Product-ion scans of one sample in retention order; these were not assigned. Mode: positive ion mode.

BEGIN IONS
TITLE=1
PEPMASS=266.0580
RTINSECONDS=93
137.980 291
178.990 290
179.972 595
180.958 266
180.979 760
180.995 613
182.992 384
184.005 453
208.984 265
211.109 999
END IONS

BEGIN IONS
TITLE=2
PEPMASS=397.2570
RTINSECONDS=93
182.997 570
199.869 606
201.876 646
218.871 623
222.978 533
249.995 582
296.022 545
323.028 999
341.006 598
353.039 680
END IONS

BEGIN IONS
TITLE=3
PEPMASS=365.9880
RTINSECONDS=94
151.963 587
152.963 524
153.016 862
180.983 766
194.952 572
196.947 574
196.986 653
310.981 629
325.141 999
327.144 558
END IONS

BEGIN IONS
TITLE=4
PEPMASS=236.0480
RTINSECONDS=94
150.966 639
152.967 392
153.970 450
154.976 782
154.985 999
190.087 798
192.098 506
218.083 447
220.056 605
220.104 614
END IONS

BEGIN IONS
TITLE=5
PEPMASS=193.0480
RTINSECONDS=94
72.938 173
86.061 162
108.044 279
113.942 178
113.965 328
138.068 999
150.056 179
150.095 130
178.085 399
193.046 125
END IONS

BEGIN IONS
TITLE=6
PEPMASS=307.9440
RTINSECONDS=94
106.975 522
127.950 446
136.057 434
194.973 460
246.114 432
251.971 480
254.870 650
269.005 429
269.019 999
269.987 658
END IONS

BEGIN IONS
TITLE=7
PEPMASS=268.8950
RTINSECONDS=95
127.053 202
164.010 231
180.978 999
184.988 234
193.095 194
209.075 226
211.111 324
227.997 242
230.112 198
231.155 190
END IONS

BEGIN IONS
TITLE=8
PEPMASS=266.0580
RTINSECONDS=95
113.966 353
153.106 284
179.979 277
180.981 999
181.986 289
182.976 370
211.105 469
223.994 286
227.111 632
250.069 277
END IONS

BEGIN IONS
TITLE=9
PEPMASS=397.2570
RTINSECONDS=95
165.974 553
172.868 638
173.875 603
180.992 999
214.974 504
280.007 589
339.057 589
355.046 859
359.001 683
359.289 580
END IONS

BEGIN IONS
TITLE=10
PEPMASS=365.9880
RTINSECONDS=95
138.055 424
212.997 464
261.054 476
264.008 490
281.908 571
325.046 482
325.149 999
326.008 438
326.996 671
328.009 640
END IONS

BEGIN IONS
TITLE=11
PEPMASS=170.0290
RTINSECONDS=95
72.939 99
89.945 124
96.961 999
112.959 344
113.961 79
128.951 634
130.965 165
131.933 121
134.022 113
152.033 403
END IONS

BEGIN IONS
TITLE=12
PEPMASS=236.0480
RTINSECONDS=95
142.900 437
147.983 627
153.972 593
180.117 434
190.079 545
196.981 526
198.969 513
218.086 999
220.063 635
222.068 586
END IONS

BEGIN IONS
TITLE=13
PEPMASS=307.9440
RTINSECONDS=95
179.982 540
181.989 685
210.880 550
222.968 847
224.986 776
225.035 744
225.983 531
265.079 999
267.984 514
269.007 797
END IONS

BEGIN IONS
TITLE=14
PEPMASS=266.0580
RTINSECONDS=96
151.921 320
180.987 756
182.959 316
183.974 443
204.064 335
211.107 963
224.909 321
227.034 348
227.111 999
249.130 379
END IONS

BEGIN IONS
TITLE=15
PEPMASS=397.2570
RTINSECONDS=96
160.989 431
201.864 999
217.059 715
223.022 483
268.034 431
317.018 474
323.320 458
341.033 428
359.005 665
381.033 458
END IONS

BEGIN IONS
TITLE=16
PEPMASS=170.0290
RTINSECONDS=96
70.067 133
86.019 132
89.940 374
96.960 892
112.957 485
128.952 999
130.965 253
151.035 168
155.060 218
170.028 154
END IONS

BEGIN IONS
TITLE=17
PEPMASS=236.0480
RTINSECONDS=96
152.984 455
190.081 691
193.930 426
196.011 396
196.023 457
196.977 999
218.088 456
220.060 742
220.156 416
222.077 446
END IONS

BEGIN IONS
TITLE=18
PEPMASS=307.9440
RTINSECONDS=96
136.066 999
179.985 644
201.055 598
206.973 623
222.971 543
224.977 778
227.972 625
249.130 973
272.876 542
289.124 636
END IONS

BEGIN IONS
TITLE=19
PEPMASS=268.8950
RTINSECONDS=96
142.088 561
182.991 549
183.120 443
184.003 892
211.104 627
226.982 528
227.107 999
227.133 497
229.974 529
229.987 599
END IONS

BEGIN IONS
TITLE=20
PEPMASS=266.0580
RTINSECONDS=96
179.975 643
180.980 705
180.996 646
211.112 749
220.997 568
224.988 411
226.962 472
227.103 610
227.117 999
250.103 526
END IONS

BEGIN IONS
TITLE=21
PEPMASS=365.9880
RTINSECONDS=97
153.132 485
194.991 526
221.013 453
292.067 511
307.957 469
309.992 624
325.043 481
326.030 668
327.068 999
351.025 530
END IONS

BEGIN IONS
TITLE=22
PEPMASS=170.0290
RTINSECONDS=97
89.943 224
96.961 999
111.034 109
112.958 289
113.963 141
118.065 109
128.951 675
130.007 167
152.033 285
155.059 259
END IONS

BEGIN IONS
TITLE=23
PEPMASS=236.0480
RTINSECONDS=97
160.073 334
162.058 332
176.069 428
191.085 346
194.954 597
194.984 346
196.981 999
197.002 361
218.084 647
220.099 957
END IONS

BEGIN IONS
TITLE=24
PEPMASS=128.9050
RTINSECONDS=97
103.052 522
104.015 931
112.031 727
113.962 999
END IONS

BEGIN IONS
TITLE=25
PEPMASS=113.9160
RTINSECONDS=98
71.052 999
95.307 415
END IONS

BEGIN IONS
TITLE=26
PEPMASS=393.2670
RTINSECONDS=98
192.010 176
251.004 165
268.183 722
304.986 269
307.017 192
309.155 222
311.171 999
312.174 286
377.320 270
391.151 223
END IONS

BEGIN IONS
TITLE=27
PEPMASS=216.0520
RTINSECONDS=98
83.046 225
122.064 229
129.998 229
141.008 507
159.024 289
174.076 196
177.976 203
183.932 316
201.049 999
202.080 218
END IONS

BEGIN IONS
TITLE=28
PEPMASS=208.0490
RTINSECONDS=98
122.062 412
126.950 540
137.039 328
162.075 439
162.089 999
164.076 303
190.050 326
190.085 864
192.062 491
194.079 280
END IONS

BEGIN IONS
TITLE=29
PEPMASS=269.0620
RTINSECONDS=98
136.063 135
183.011 131
183.978 142
211.108 999
226.007 129
227.110 431
228.041 124
229.020 207
230.995 133
253.123 202
END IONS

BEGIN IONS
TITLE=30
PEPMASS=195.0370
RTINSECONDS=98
72.936 226
138.066 999
148.076 205
150.052 415
150.092 193
155.973 240
163.086 236
176.073 313
178.086 744
181.097 465
END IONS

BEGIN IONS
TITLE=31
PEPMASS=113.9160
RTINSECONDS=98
77.045 999
88.030 524
90.047 524
91.043 442
END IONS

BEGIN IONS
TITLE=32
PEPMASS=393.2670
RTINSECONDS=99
222.969 482
223.980 345
268.186 505
311.071 281
311.167 999
334.018 298
337.002 410
353.061 310
353.175 353
377.332 336
END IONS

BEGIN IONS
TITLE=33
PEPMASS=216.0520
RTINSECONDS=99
141.009 951
174.096 371
175.087 449
176.087 393
177.024 472
190.088 510
198.036 369
201.049 999
201.068 573
202.086 688
END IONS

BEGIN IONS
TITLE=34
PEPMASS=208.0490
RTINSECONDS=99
144.047 244
150.089 194
151.061 193
162.077 939
164.070 999
190.052 315
190.089 664
192.066 303
192.102 382
194.077 187
END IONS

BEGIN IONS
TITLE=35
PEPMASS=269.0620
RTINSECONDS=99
180.980 317
183.121 479
209.993 335
211.108 999
223.116 310
228.981 341
229.007 403
230.999 747
251.066 448
253.121 355
END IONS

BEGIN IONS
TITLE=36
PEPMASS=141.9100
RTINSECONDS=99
84.959 249
100.959 999
102.011 469
103.009 176
103.051 229
103.956 351
115.054 556
118.042 469
124.919 244
125.053 215
END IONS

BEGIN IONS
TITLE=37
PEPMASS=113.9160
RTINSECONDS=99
58.066 640
90.048 999
90.091 756
END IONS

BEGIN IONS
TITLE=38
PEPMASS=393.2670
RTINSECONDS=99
204.047 451
214.018 401
250.042 426
268.188 908
310.980 542
311.169 999
311.241 426
337.010 454
349.024 407
354.002 499
END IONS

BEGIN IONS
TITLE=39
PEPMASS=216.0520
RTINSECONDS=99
116.106 320
141.010 321
147.009 275
159.015 286
175.085 462
176.076 506
200.072 479
201.048 999
201.078 466
202.052 522
END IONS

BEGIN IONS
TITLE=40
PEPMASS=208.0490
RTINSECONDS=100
126.948 346
147.069 206
162.052 256
162.076 999
162.088 276
163.079 267
164.074 544
190.051 213
190.087 389
192.100 387
END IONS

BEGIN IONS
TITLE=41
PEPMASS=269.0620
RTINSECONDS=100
110.959 488
155.985 647
161.071 317
197.087 552
199.980 321
207.081 308
211.108 999
229.000 741
231.992 342
236.083 324
END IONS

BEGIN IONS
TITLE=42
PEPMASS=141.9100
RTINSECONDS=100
100.957 999
100.987 163
102.016 288
102.950 434
103.952 163
103.961 235
115.067 208
117.072 234
124.081 190
139.988 166
END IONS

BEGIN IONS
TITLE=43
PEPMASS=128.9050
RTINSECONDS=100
60.987 317
77.035 384
77.041 423
85.048 551
89.037 261
110.052 466
115.061 999
117.058 943
END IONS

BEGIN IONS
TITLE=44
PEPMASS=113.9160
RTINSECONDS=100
113.036 953
113.068 999
END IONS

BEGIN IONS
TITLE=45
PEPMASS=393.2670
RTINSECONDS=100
219.006 298
239.996 328
268.182 594
277.007 237
287.047 335
311.167 999
313.995 489
336.996 312
355.037 354
377.331 244
END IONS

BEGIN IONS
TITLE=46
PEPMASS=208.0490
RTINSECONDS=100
126.947 270
148.075 172
162.079 999
164.076 517
189.070 181
190.050 352
190.085 546
191.092 196
192.064 239
192.098 338
END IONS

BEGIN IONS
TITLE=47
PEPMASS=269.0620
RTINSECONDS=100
111.996 423
138.081 386
159.026 436
181.969 537
184.985 413
189.973 444
190.081 999
227.046 455
228.020 428
230.022 425
END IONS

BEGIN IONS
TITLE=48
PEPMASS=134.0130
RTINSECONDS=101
96.962 999
106.064 268
107.048 123
107.066 87
116.049 187
117.035 178
119.034 235
119.073 147
128.950 128
132.048 118
END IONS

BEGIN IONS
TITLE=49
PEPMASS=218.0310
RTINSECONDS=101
108.045 999
115.046 223
146.061 567
151.045 438
176.071 569
193.102 203
201.045 648
202.051 323
202.086 359
203.087 241
END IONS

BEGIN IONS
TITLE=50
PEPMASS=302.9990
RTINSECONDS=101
197.027 470
242.079 472
260.999 433
262.006 607
262.991 380
263.996 759
264.010 473
285.095 441
286.109 878
288.088 999
END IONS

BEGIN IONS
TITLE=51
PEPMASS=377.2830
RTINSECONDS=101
174.985 371
221.995 261
252.006 342
291.044 317
333.151 287
335.036 279
335.170 999
336.174 453
359.037 310
359.147 225
END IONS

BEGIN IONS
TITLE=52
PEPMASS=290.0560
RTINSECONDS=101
167.952 245
205.009 200
207.944 496
225.953 207
230.083 165
248.972 999
248.999 302
249.976 179
251.995 179
272.086 214
END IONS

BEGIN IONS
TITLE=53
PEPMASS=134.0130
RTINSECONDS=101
78.035 166
92.051 196
96.961 808
105.058 173
106.064 999
107.058 337
107.068 159
108.049 195
116.054 164
119.035 196
END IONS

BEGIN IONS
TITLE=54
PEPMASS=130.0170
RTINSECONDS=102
79.032 172
79.051 184
104.046 247
104.059 168
105.059 165
106.065 999
112.037 321
116.051 149
117.058 442
END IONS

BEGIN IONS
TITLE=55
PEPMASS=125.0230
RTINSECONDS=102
79.051 238
94.068 244
97.074 999
98.077 377
108.049 436
109.049 679
110.027 615
110.053 203
111.034 761
125.019 352
END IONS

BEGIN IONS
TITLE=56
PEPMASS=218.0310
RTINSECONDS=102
108.046 999
136.060 210
139.962 204
141.008 276
173.068 198
177.969 271
179.028 436
201.047 312
202.053 331
202.087 217
END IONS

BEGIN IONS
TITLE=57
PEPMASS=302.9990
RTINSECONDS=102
216.988 380
217.991 659
221.987 402
238.086 592
246.071 715
265.025 447
265.073 478
284.091 450
286.115 999
288.090 942
END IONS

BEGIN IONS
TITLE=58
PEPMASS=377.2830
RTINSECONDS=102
200.985 440
246.000 392
291.040 677
292.020 329
303.025 352
321.977 366
335.034 599
335.167 928
336.167 999
337.997 405
END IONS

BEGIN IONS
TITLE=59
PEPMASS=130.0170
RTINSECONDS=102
77.039 219
79.050 343
92.056 252
103.057 468
104.053 589
105.057 174
106.055 247
106.062 999
112.044 196
END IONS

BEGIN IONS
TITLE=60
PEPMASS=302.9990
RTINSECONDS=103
191.987 334
221.987 418
230.081 547
261.974 380
263.996 340
265.007 747
284.088 598
285.101 351
286.109 999
288.085 359
END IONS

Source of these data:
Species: Lecanicillium psalliotae
Acquired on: Xevo TQ MS
Medium: coffee
Strain: H35
Data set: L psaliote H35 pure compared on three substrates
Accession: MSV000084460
